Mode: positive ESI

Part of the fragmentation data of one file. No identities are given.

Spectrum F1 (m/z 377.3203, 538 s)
69.070:65 157.101:47 359.342:100

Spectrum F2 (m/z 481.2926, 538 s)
355.224:29 481.293:100

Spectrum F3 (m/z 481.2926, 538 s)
355.224:28 481.293:100

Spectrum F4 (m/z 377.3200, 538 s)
69.070:18 157.101:16 159.117:13 359.342:100 377.315:84

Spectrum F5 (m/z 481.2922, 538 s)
355.224:30 481.292:100

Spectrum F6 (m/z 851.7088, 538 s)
851.709:100

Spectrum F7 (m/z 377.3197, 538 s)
69.070:18 157.101:11 159.117:8 359.342:17 377.315:100

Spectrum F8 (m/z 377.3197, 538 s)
69.070:29 377.318:100

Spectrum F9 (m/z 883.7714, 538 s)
883.772:100

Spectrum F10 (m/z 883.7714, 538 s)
135.117:32 337.234:52 547.472:43 569.453:34 599.501:46 627.533:38 629.472:33 823.678:100

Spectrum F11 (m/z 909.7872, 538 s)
909.787:100

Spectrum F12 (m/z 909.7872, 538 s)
627.532:3 824.682:14 909.791:100

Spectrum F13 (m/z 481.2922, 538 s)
377.320:14 378.323:5 379.336:29 380.339:9 381.340:1 395.331:7 396.335:3 467.313:5 468.316:1 481.292:100

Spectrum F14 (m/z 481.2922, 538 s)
355.224:30 481.292:100

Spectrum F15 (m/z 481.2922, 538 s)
355.224:29 481.292:100

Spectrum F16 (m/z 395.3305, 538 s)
69.070:62 83.086:20 125.133:17 395.328:100

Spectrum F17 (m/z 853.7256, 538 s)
853.726:100

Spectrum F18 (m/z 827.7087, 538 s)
571.468:4 827.709:100

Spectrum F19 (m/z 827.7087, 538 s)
571.468:4 827.709:100

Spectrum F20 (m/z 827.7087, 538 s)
571.469:5 827.709:100

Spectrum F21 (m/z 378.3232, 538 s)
69.070:14 378.323:100

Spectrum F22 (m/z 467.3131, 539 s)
467.313:100

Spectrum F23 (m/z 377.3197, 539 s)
69.070:26 377.319:100

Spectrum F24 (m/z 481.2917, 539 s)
355.224:32 481.292:100

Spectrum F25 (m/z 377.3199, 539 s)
69.070:24 377.319:100

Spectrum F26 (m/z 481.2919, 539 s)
355.224:28 481.292:100

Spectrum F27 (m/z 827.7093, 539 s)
571.470:4 827.710:100

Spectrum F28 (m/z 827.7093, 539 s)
571.470:5 827.710:100

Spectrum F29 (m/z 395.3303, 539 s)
69.070:47 395.330:100

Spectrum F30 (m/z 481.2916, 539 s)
355.224:28 481.292:100
